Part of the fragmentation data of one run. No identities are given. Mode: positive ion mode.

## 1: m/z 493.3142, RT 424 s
493.3208	100
259.2166	12
271.0816	11
476.3064	10
454.2147	9
244.9731	9
406.6697	8
473.2999	8
344.0628	8
352.1097	8
349.2270	8
113.1381	7
237.1793	7
254.1401	7
281.1836	7
355.1772	7
468.0399	7
168.0887	6
189.1276	6
316.1102	6
332.2819	6
429.3242	5
437.2853	5
273.9940	5
477.8330	5
239.2508	4
313.1151	4
416.1970	4
338.1478	3

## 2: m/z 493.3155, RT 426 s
493.3110	100
331.2832	27
472.2080	15
491.3008	15
295.1390	14
250.9675	13
340.1011	13
399.1375	12
134.9871	12
313.2814	10
341.0938	10
324.9045	9
414.8314	9
433.1391	9
355.1374	8
408.0450	8
491.7731	8
285.8335	8
257.2434	7
358.9695	7
479.2453	7
231.0836	7
233.0768	7
361.2087	7
399.2588	7
262.1385	7
275.1649	6
369.0931	5

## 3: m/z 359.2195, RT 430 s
359.2219	100
149.1031	5
310.9858	4
241.0309	3
173.1026	3
174.0236	3
222.0766	3
245.1488	3
241.1562	3
133.0777	2
355.0354	2
118.9740	2
317.1795	2
339.0921	2
341.1892	2
167.0294	2
283.8359	2
222.1245	1

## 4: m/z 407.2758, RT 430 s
407.2788	100
405.2542	75
359.6931	14
280.0070	11
310.8540	10
316.0046	10
332.1249	10
133.1047	10
317.1730	9
89.0591	9
377.2230	8
405.1910	8
359.1498	8
353.1673	7
306.9349	6
372.9836	6
379.1690	6
313.9508	5
361.2352	5
340.8687	5
299.8963	4
357.0558	4

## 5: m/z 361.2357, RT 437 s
361.2403	100
290.1033	17
320.1218	16
249.0982	13
296.9157	13
243.0128	12
163.0781	12
315.8951	12
319.1199	12
269.0532	11
267.1524	10
329.1451	10
340.0385	9
144.9318	9
248.0150	8
196.0105	7
345.0124	7

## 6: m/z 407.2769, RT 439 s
405.2593	100
184.1329	11
407.2785	11
293.0972	8
309.1989	8
127.0715	7
326.9479	7
284.1422	6
385.8975	6
293.0668	6
369.1476	6
319.8821	5
343.9660	4
400.4469	4

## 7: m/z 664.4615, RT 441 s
664.4695	100
647.4598	42
177.1167	22
89.0610	21
233.1952	18
277.2162	18
321.2431	13
648.4322	13
614.1352	12
217.1759	11
221.1377	11
149.0962	11
649.4539	11
232.0916	10
366.1824	10
505.3526	10
278.2159	10
562.0349	10
596.4993	10
234.1952	9
147.0816	9
472.2171	8
504.8453	8
510.5221	8
589.5475	8
389.2226	8
415.0850	8
271.0150	8
321.1279	8
432.2292	8
562.1295	8
279.2183	7
417.0372	7
133.0851	7
147.0574	7
165.0950	7

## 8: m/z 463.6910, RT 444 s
463.6889	100
130.0505	87
84.0442	43
426.1688	25
455.1790	21
459.2197	15
177.0325	14
399.1690	14
432.6526	13
455.6682	13
434.1792	12
243.0456	12
384.1554	12
383.1599	10
148.0663	10
336.1401	10
252.0991	9
456.7687	9
348.1599	9
417.1758	9
416.1632	9
371.4331	9
450.1760	8
379.9002	8
427.6966	8
447.6786	8
454.6921	8
244.1296	7
461.2260	7
342.9108	7
383.2707	7
296.1269	7
356.0580	7
383.6590	7
426.6602	7
433.6808	7

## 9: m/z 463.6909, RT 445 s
463.6918	100
130.0490	39
455.1786	35
426.1745	16
455.6772	15
84.0441	15
399.6703	11
425.1705	11
448.1798	10
459.2216	10
273.1002	9
461.2256	9
131.0519	9
426.6695	9
410.1666	8
383.6593	6
460.2506	6
243.0448	6
460.2106	6
177.0211	5
399.1629	5
266.1336	5
259.1043	5
431.7519	5
279.0824	4
252.0978	4
236.1138	4
416.1709	4
433.7040	4

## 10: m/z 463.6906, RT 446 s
463.6928	100
426.1692	28
455.6757	20
460.2186	17
84.0456	16
459.2245	15
455.1767	14
243.0422	13
177.0288	12
419.9357	12
76.0416	12
223.0777	11
444.2188	11
447.6853	11
217.0264	11
454.6835	11
102.0556	10
356.0812	10
383.6659	10
426.6703	10
223.0406	10
235.1017	10
383.1666	10
296.0963	9
277.0840	9
366.8839	9
434.6839	9
438.7245	9
271.0887	9
432.1811	9
196.0599	8
273.1034	8
431.7143	8
228.1080	8
417.1590	8

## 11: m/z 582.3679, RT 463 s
582.3672	100
243.1251	4
579.4305	3
509.2697	3
155.0574	3
133.0934	3
127.0370	3
303.1365	2
183.0989	2
515.0757	2
278.2268	2
241.0517	2
259.1144	2
527.9523	2
137.0546	2
331.1668	2
121.0651	2
240.7766	2

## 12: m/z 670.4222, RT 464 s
670.4219	100
621.2200	3
667.4683	3
287.1433	3
127.0331	3
243.1187	2
419.2222	2
163.1184	2
337.1023	2
232.0943	2
420.2405	2
155.0673	2
668.4811	2

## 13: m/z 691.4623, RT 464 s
691.4691	100
133.0860	56
277.2102	38
131.0692	32
233.1894	27
177.1126	25
121.0700	25
221.1306	20
87.0445	18
89.0620	18
147.0872	15
365.2462	14
265.1631	13
299.1729	12
188.9102	12
281.1876	11
579.3557	10
309.1836	10
603.4086	10
217.1168	10
483.0439	10
527.2054	10
327.2150	9
304.2389	9
321.2407	9
159.0887	9
683.4629	9
559.2252	8
617.2715	8
644.2100	8
312.8055	8
357.0915	8
175.1009	7
278.2194	7
642.8990	7
197.1394	7

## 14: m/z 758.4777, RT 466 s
758.4749	100
754.5195	7
465.2094	7
287.1452	6
540.3863	4
565.3027	4
218.0871	4
523.2759	4
507.2798	4
755.5171	4
243.1162	3
753.5035	3
174.1614	3
413.2712	3
535.2840	3
232.0913	3
233.1758	3
755.2491	2
350.2338	2
463.2343	2
347.1755	2
258.1538	2
331.1867	2
332.1520	2
738.4979	2
171.0573	2
243.0774	2
356.2146	2
425.8462	2
536.3000	2
536.7861	2
742.5549	2
89.0705	2
109.0986	2
181.0160	2
216.0898	2

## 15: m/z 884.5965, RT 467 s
884.6019	100
233.1897	16
133.0856	15
119.0915	7
201.0742	7
253.1722	7
278.2224	7
115.0390	6
843.9833	6
209.1267	6
219.1270	6
867.5649	6
163.0038	5
771.4646	5
147.0780	5
546.7452	5
121.0714	5
335.0844	5
375.1912	5
449.2964	5
539.3934	5
801.3530	5
816.9939	5
427.7749	5
420.8271	4
133.0637	4
235.1967	4
349.2329	4
381.2289	4
472.7164	4
743.1537	4
833.3832	4
221.1415	4
543.3864	4
732.9565	4
804.3433	4

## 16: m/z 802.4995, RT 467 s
802.5004	100
798.5503	11
625.4270	5
781.5261	5
435.2087	5
165.1102	5
523.3007	5
391.2047	4
376.1892	4
799.5434	4
420.8208	4
271.1513	4
375.1972	4
133.0818	4
781.5821	4
87.0402	3
90.0645	3
623.4321	3
226.9527	3
86.0917	3
171.0596	3
782.8551	3
798.3547	3
800.5853	3
345.1819	3
569.3008	3
218.0819	3
336.1738	3
416.8511	3
692.2657	3
135.1183	3
143.1030	3
188.0604	3
228.1322	3
800.9588	3
333.2398	3

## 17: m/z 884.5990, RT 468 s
884.5971	100
233.1928	10
121.0644	9
89.0580	9
259.2054	8
365.2587	7
868.5847	7
479.2775	7
163.0750	6
277.2086	6
465.2272	6
670.7108	6
207.0504	6
522.1097	6
704.7772	5
88.0470	5
145.1011	5
878.5095	5
517.7539	5
773.4744	5
147.0818	5
165.0904	5
175.0921	5
857.8588	5
136.9215	4
163.1027	4
210.9750	4
278.2133	4
311.0876	4
352.9312	4
447.2590	4
490.7927	4
796.7570	4
277.2311	4
780.1479	4
174.1063	4

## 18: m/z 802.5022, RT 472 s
802.4991	100
798.5773	8
798.5424	8
799.5596	7
243.1229	5
199.0896	5
359.2062	5
391.1901	4
559.3679	4
204.1382	3
255.0869	3
375.1975	3
183.0853	3
366.2687	3
683.4077	3
362.8600	3
532.9255	3
578.1451	3
731.4011	3
227.1287	3
603.4188	3
729.0996	3
133.0860	3
287.1460	3
303.1435	3
333.2454	3
436.2449	3
280.1631	3
283.1180	3
176.1461	3
219.1235	3
213.1099	3
263.1689	3
432.4960	3
436.2164	3
492.8513	3

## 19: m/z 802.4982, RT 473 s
802.4989	100
798.5498	12
799.5479	9
781.5275	7
262.1004	5
246.1086	5
551.2929	5
134.0858	5
365.2260	5
265.1536	4
474.1846	4
535.0234	4
463.2603	4
347.1727	4
722.7407	3
135.1174	3
567.2837	3
782.5076	3
234.9969	3
369.2180	3
542.4849	3
183.0927	3
435.2368	3
510.2574	3
89.0629	3
375.1968	3
480.2499	3
232.0838	3
547.7427	3
568.3000	3
625.4430	3
134.0650	3
481.1310	3
621.3964	3
378.1822	3
437.1151	3

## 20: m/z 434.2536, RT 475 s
434.2578	100
431.7561	17
431.2406	16
133.0833	16
432.2673	14
407.2069	10
174.0737	9
176.9458	9
121.0635	9
133.0585	9
155.0979	9
258.0860	8
400.1383	8
415.1928	8
424.7191	8
96.9388	7
296.9348	7
347.1757	7
356.8778	7
287.1095	7
360.9230	7
400.2103	7
122.0684	7
80.9474	7
90.9801	7
411.0460	7
253.1477	6
336.1434	6
213.0628	5
207.0178	5
341.0760	5
342.9002	5
368.1827	4
431.3918	4

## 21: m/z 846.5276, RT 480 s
846.5247	100
842.5842	41
267.1556	14
135.1166	14
773.4328	14
184.1049	14
726.3174	14
313.2890	12
639.3618	12
90.0679	12
134.0896	12
456.8049	12
289.1218	11
508.2845	11
808.0074	11
275.2044	10
513.6046	10
334.8893	10
595.0513	10
600.1743	10
612.3423	10
713.4552	10
223.1307	10
287.1422	10
375.0069	10
493.2286	10
518.5366	10
808.5093	10
347.1678	9
351.1694	9
717.4301	9
359.9918	9
435.2544	9
608.2993	9
629.2255	9
669.3922	9

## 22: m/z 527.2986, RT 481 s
527.2920	100
515.3587	20
277.2163	16
233.1911	14
89.0594	13
303.1592	12
121.0700	11
165.0921	10
147.0899	9
398.1247	9
194.1565	8
460.8635	8
301.2748	8
409.8823	8
133.0840	7
232.9210	7
281.1674	7
147.0625	6
259.1978	6
149.0952	6
160.0756	6
348.1340	6
507.3094	6
218.0967	6
460.7292	6
464.2332	6
131.0701	5
177.1111	5
228.9445	5
439.1916	5
107.0669	5
117.0668	5
273.1077	5
291.1565	5
321.2372	5
351.1856	5

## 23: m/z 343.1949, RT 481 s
343.1956	100
341.2816	15
240.2271	14
321.1779	11
307.1541	10
207.0519	10
341.1915	9
229.0939	8
270.9828	8
333.7556	8
312.0655	6
306.3619	5

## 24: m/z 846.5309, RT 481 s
846.5308	100
843.5818	17
842.5791	17
157.0870	9
507.2676	8
313.2664	8
149.0987	8
233.1923	8
807.9893	8
287.1459	8
551.2499	8
109.0611	7
595.3324	7
695.1849	7
199.0967	7
611.2635	7
419.2313	6
661.3962	6
702.1653	6
524.9290	6
217.0982	6
830.4611	6
156.9843	6
177.0360	6
601.5524	6
179.0446	5
264.9298	5
271.1515	5
308.0957	5
479.2424	5
734.4870	5
89.0603	5
539.3039	5
719.3350	5
844.5276	5
245.1510	5

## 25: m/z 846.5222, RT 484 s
846.5225	100
842.5650	21
825.5551	11
89.0593	9
287.1464	8
523.3981	8
313.2847	7
214.1020	7
227.1300	7
303.1429	7
507.2829	7
200.0903	6
298.1474	6
383.2896	6
740.9125	6
147.1198	6
541.2405	6
80.9469	5
639.2018	5
294.9447	5
383.2540	5
393.1941	5
595.3214	5
232.0910	5
310.1811	5
439.2072	5
549.1105	5
713.4627	5
725.5297	5
382.1383	5
391.0867	5
536.2879	5
658.7559	5
732.0682	5
843.5645	5
139.1063	4

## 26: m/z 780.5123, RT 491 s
780.5172	100
89.0621	18
277.2155	16
233.1899	15
133.0825	11
203.1238	8
283.1790	7
689.3329	7
311.2268	7
216.0583	6
321.2460	6
549.1693	6
527.6854	6
87.0436	5
769.0342	5
165.0916	5
562.8631	5
603.2697	5
713.9297	5
618.3780	4
733.3549	4
385.2173	4
453.9535	4
528.5760	4
123.0697	4
393.7738	4
598.9127	4
251.0833	4
693.9708	4
777.2109	4
376.9805	4
441.2665	4
501.1002	4
205.1021	3
408.8579	3
618.4409	3

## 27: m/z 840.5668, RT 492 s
840.5656	100
233.1901	20
133.0866	18
89.0608	16
441.2707	9
163.1108	9
625.4480	7
824.5106	7
792.2583	7
823.5445	6
367.1870	6
824.5683	6
152.0025	6
147.1078	6
183.1228	6
121.0577	5
246.1170	5
277.2081	5
457.1636	5
189.0861	5
169.0141	5
163.0748	4
147.0783	4
382.1901	4
488.3161	4
534.3167	4
570.7352	4
199.0678	4
241.1966	4
278.2304	4
280.9109	4
311.2421	4
489.3476	4
521.3785	4
578.4312	4
803.2410	4

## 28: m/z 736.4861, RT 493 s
736.4854	100
277.2165	23
177.1099	18
133.0830	12
321.2484	8
259.2033	8
89.0618	6
165.0909	6
441.2741	6
623.3599	5
669.4019	5
695.4508	5
189.1280	4
233.1843	4
669.4510	4
506.9796	4
175.0925	4
557.3829	4
207.1095	4
277.2693	4
97.0641	3
87.0456	3
147.0833	3
623.1312	3
644.1837	3
121.0639	3
427.2235	3
471.3426	3
502.2526	3
223.1384	3
263.1381	3
656.2250	3
346.8393	3
351.0830	3
438.8491	3
598.7647	3

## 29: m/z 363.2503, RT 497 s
363.2537	100
361.2350	83
251.0783	16
328.0876	10
257.0720	8
123.1173	7
329.2579	7
182.9521	6
225.1320	6
137.1341	6
343.1835	6
303.9416	6
203.0759	5
244.8959	5
275.0542	5
279.1550	5
361.1013	5
248.1062	5
355.1001	5
258.8195	4
301.1075	4
344.9246	4
180.9888	3
224.9359	3
320.7972	3
323.2692	3

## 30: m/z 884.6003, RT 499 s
884.5910	100
277.2150	17
233.1838	10
165.0977	10
265.1786	9
419.2240	8
263.1495	7
362.9353	7
868.5554	7
400.6565	7
463.2517	7
133.0833	6
193.1618	6
89.0492	6
121.0625	6
313.2684	6
412.1271	6
442.8823	6
655.1020	6
437.0132	5
867.5726	5
287.1696	5
215.0987	5
582.8320	5
81.0349	5
217.1751	5
301.1690	5
327.2001	5
420.9638	5
516.9412	5
595.3586	5
599.4142	5
695.8415	5
779.3477	5
818.1352	5
869.5662	5

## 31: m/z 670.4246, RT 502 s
670.4188	100
667.4707	5
218.0660	4
199.0973	4
202.0810	4
331.1697	4
667.3576	3
89.0594	3
446.9234	3
517.3446	3
177.1141	3
259.1155	3
188.0671	3
239.0013	3
133.0799	3
161.0552	3
545.3757	3
559.0461	2
301.2426	2
561.2479	2
597.3211	2
654.4037	2
155.0691	2
263.1097	2
320.1595	2
130.0207	2
156.9626	2
215.0871	2
257.1323	2
258.7259	2
332.1786	2
606.8472	2
661.0366	2
171.0583	2
182.1393	2
237.1401	2

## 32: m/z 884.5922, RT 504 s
884.6020	100
89.0585	14
87.0439	13
868.5958	13
313.2690	12
175.0956	10
314.2747	9
614.3879	9
277.2116	8
238.9042	8
709.6832	7
283.1740	7
115.0762	7
644.2355	7
149.0873	6
586.4703	6
235.1325	6
389.2741	6
708.8928	6
165.0929	5
192.8915	5
605.4406	5
121.0645	5
259.2097	5
692.4349	5
736.7994	5
233.1849	5
328.9123	5
659.0803	5
681.8959	5
718.0757	5
743.8609	5
870.4922	5
282.9832	4
772.6799	4
822.4577	4

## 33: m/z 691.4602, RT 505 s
691.4700	100
233.1863	48
177.1069	38
133.0840	35
135.0926	33
89.0599	33
688.5117	31
579.3434	29
277.2072	23
647.4398	23
321.2467	20
604.4433	20
87.0255	19
166.0984	19
235.1363	19
243.1484	19
535.8975	18
148.9998	17
313.2921	17
161.1409	15
238.1353	15
687.4464	15
688.5507	15
163.1064	14
113.1379	14
322.2300	14
164.1130	13
227.9540	13
280.1626	13
237.1524	13
688.2903	13
253.1448	12
275.2390	12
583.3613	12
648.4390	12
671.4689	12

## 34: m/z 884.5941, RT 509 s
884.5896	100
233.1835	46
133.0863	26
89.0612	18
541.3844	16
208.1490	15
621.0536	13
829.0713	13
90.0625	12
259.2033	12
207.0658	12
277.2184	11
622.9157	11
148.0880	11
148.1175	11
147.0798	10
353.2093	10
670.8741	10
183.1293	9
278.2112	9
293.1017	9
621.3127	9
121.0655	9
148.9571	9
362.2301	9
607.8044	9
175.0981	9
223.1380	9
465.8741	9
746.4189	9
129.0724	8
297.1668	8
639.3755	8
547.2975	8
487.0378	7
233.1523	7

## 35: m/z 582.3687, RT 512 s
582.3697	100
243.1205	11
509.2837	8
251.0319	5
469.2477	5
303.1454	5
315.1693	5
254.1406	4
93.0680	4
148.9977	4
232.0864	4
575.3920	4
557.2877	4
331.1629	3
489.1873	3
565.7654	3
575.8906	3
155.0628	3
236.1995	3
318.9544	3
498.8055	3
169.0161	3
171.0641	3
244.1265	3
577.9519	3
245.9616	3
470.2552	3
194.9169	3
287.1394	3
580.4914	3
245.1040	3
296.0787	3
529.2159	3
185.0978	3
249.0207	3
334.9396	3

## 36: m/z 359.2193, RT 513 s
359.2219	100
352.2287	10
281.1253	9
341.1838	9
296.2228	8
81.0706	8
283.2320	8
248.8973	7
233.8785	7
314.0645	7
278.9886	7
207.0284	6
184.9521	5
147.1167	4
229.1280	4
253.1065	4

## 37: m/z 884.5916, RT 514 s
884.5950	100
233.1839	17
89.0602	16
868.5881	16
221.1393	11
867.6070	10
353.0555	10
724.4465	9
867.5657	9
165.1088	9
166.0340	9
690.7784	9
87.0437	8
259.9630	8
375.8788	8
867.5327	8
276.0172	8
608.8304	7
613.2106	7
95.0868	7
276.1170	7
438.9196	7
512.8044	7
743.2405	7
765.7622	7
776.8607	7
277.2170	6
450.2068	6
642.7510	6
821.7643	6
843.2176	6
117.0875	6
281.1718	6
282.9263	6
629.2944	6
754.4011	6

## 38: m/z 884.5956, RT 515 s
884.5959	100
233.1917	36
89.0604	34
868.5652	19
133.0884	18
199.0939	14
204.1312	11
140.0305	9
91.0467	9
322.2522	9
383.6530	9
121.0950	8
323.1797	8
700.8209	8
150.0656	8
358.8659	8
866.5279	8
125.1014	7
353.2089	7
277.2217	7
311.1902	7
705.9625	7
121.0614	7
151.0699	7
309.0621	7
311.0777	7
401.9254	7
455.1318	7
234.1942	6
275.1952	6
539.4305	6
147.0812	6
175.0939	6
387.0475	6
445.3067	6
809.3436	6

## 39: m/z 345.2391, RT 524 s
345.2400	100
343.1987	11
343.6987	6
233.0719	2
322.1987	2
300.8923	1
321.1769	1
327.1925	1
276.8495	1
277.0956	1
134.1016	1
155.0543	1
257.0876	1
249.8622	1
283.0804	1
80.9479	1

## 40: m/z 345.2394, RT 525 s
345.2393	100
343.1937	11
89.0568	3
343.6899	2
306.2631	2
161.0613	2
338.9041	2
327.1976	2
277.0992	2
286.1329	1
341.1010	1
121.0900	1
283.1868	1

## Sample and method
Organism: Citrus sinensis
Acquired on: maXis 4G
Material: leaf
Extract: ethanol (100%)
Data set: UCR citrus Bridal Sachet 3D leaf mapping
